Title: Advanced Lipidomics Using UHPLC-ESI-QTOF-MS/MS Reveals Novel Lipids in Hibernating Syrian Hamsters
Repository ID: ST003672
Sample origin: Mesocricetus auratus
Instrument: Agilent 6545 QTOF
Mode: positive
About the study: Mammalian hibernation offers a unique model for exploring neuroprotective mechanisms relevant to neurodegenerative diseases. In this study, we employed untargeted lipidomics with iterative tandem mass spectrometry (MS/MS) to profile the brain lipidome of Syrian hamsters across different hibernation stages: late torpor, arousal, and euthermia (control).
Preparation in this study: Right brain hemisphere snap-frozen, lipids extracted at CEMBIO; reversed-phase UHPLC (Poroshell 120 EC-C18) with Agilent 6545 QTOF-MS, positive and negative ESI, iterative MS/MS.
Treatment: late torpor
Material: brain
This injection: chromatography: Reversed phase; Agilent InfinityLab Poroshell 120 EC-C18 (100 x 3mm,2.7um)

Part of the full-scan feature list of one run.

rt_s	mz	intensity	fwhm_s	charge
1050	466.368	6.3e2	31	-
1051	372.322	7.8e2	93	-
1051	246.952	7.0e2	38	-
1051	604.979	5.9e2	11	-
1052	686.982	1.0e3	315	-
1053	562.992	1.7e3	337	-
1053	270.315	6.6e2	22	-
1054	449.034	7.0e2	250	-
1054	393.298	6.6e2	30	-
1054	298.962	6.3e2	61	-
1054	382.403	5.7e2	12	-
1055	159.037	1.7e3	80	-
1055	575.469	8.2e2	321	-
1055	228.196	6.5e2	21	-
1055	157.975	6.1e2	27	-
1056	284.993	2.2e3	351	-
1056	363.311	1.0e3	348	-
1056	351.037	6.4e2	11	-
1056	689.523	6.2e2	68	-
1057	680.480	6.2e2	32	-
1058	226.992	1.2e3	32	-
1058	364.342	1.1e3	50	-
1058	215.983	6.6e2	51	-
1058	321.227	5.9e2	56	-
1058	528.438	5.8e2	11	-
1058	151.122	5.6e2	48	-
1059	366.996	1.0e3	20	-
1059	269.998	8.3e2	21	-
1059	280.996	5.6e2	30	-
1060	531.407	7.8e2	52	-
1060	108.081	6.0e2	57	-
1060	702.976	5.9e2	18	-
1060	439.146	5.7e2	30	-
1061	613.476	5.9e2	46	-
1062	453.166	7.2e2	98	-
1062	184.133	6.5e2	9	-
1062	558.438	5.9e2	32	-
1062	341.397	5.9e2	34	-
1062	150.127	5.7e2	7	-
1063	251.185	7.3e2	28	-
1063	167.964	6.9e2	96	-
1063	484.409	5.9e2	19	-
1063	343.131	5.7e2	10	-
1064	227.215	6.9e2	50	-
1064	443.013	6.0e2	35	-
1065	142.159	6.4e2	15	-
1065	168.150	5.9e2	17	-
1065	179.118	5.6e2	13	-
1066	227.001	1.1e3	8	-
1066	374.328	7.3e2	98	-
1066	774.981	5.7e2	11	-
1067	327.001	1.2e3	37	-
1067	256.299	6.8e2	123	-
1067	333.300	6.4e2	24	-
1069	936.893	7.2e2	28	1
1069	550.628	6.2e2	70	-
1069	187.032	6.1e2	27	-
1070	339.001	1.5e3	334	-
1070	356.333	9.9e2	213	-
1070	300.988	8.9e2	250	-
1070	192.138	7.5e2	138	-
1070	477.369	6.9e2	42	-
1070	122.097	6.5e2	16	-
1070	258.279	5.9e2	25	-
1070	240.231	5.6e2	5	-
1071	977.922	1.8e3	23	1
1071	381.340	6.9e2	10	-
1071	571.430	6.5e2	13	-
1071	586.463	6.0e2	13	-
1072	466.368	6.3e2	13	-
1072	355.033	6.1e2	72	-
1074	465.388	8.8e2	12	-
1074	484.385	6.0e2	69	-
1075	399.023	9.4e2	317	-
1075	617.009	5.7e2	47	-
1077	546.997	2.5e3	324	-
1077	323.007	1.8e3	323	-
1077	670.988	1.5e3	251	-
1077	768.986	1.2e3	305	-
1077	629.000	1.2e3	16	-
1077	421.361	1.1e3	357	-
1077	575.028	1.1e3	142	-
1077	184.979	1.1e3	8	-
1077	365.106	7.5e2	21	-
1077	810.971	7.4e2	67	-
1077	601.016	6.7e2	6	-
1077	559.034	5.7e2	11	-
1078	433.005	3.1e3	4	-
1078	448.999	2.9e3	310	-
1078	531.002	2.8e3	197	-
1078	572.991	2.2e3	12	-
1078	405.010	2.1e3	277	-
1078	654.993	2.0e3	5	-
1078	515.007	2.0e3	6	-
1078	556.996	1.7e3	5	-
1078	351.001	1.6e3	163	-
1078	638.999	1.3e3	6	-
1078	752.991	1.3e3	96	-
1078	588.985	1.1e3	323	-
1078	736.997	9.3e2	6	-
1078	487.013	8.3e2	9	-
1078	477.031	8.0e2	11	-
1078	490.985	7.5e2	17	-
1078	214.982	6.3e2	9	-
1078	351.037	5.6e2	17	-
1079	228.983	2.6e3	250	-
1079	392.990	1.9e3	5	-
1079	474.992	8.5e2	6	-
1079	334.223	7.7e2	20	-
1079	160.974	7.1e2	4	-
1079	718.949	6.1e2	11	-
1080	188.968	1.9e3	5	-
1080	352.974	1.7e3	5	-
1080	242.977	1.4e3	6	-
1080	270.971	9.9e2	4	-
1080	105.954	8.5e2	8	-
1080	354.946	6.4e2	4	-
1080	200.988	5.9e2	13	-
1080	115.088	5.6e2	8	-
1081	103.956	2.4e3	8	-
1081	872.638	8.2e2	5	-
1081	142.939	6.5e2	4	-
1081	402.234	5.8e2	36	-
1082	844.606	2.7e3	6	1
1082	818.590	2.0e3	6	1
1082	248.897	1.5e3	7	-
1082	164.958	1.3e3	4	-
1082	206.910	1.3e3	7	-
1082	395.411	1.0e3	4	-
1082	166.957	9.0e2	7	-
1082	290.885	8.0e2	8	-
1082	217.202	7.2e2	5	-
1082	372.888	6.3e2	8	-
1082	217.105	6.0e2	12	-
1082	179.035	5.8e2	22	-
1082	134.117	5.7e2	10	-
1083	108.904	4.5e3	7	-
1083	106.904	4.0e3	7	-
1083	215.223	1.8e3	6	1
1083	203.223	1.3e3	7	-
1083	129.139	1.2e3	7	-
1083	146.165	9.6e2	7	-
1083	147.931	8.1e2	8	-
1083	158.166	7.1e2	8	-
1083	211.142	5.6e2	8	-
1084	149.931	7.9e2	7	-
1085	227.222	1.3e3	11	-
1088	157.108	1.7e3	3	-
1088	760.584	9.4e2	14	1
1093	243.169	7.6e2	6	-
1093	163.039	6.1e2	16	-
1093	132.077	5.7e2	44	-
1096	272.944	6.4e2	47	-
1098	130.050	8.2e2	19	-
1104	310.903	5.6e2	14	-
1105	252.158	7.8e2	38	-
1118	171.155	6.7e2	21	-
1132	252.160	7.0e2	18	-
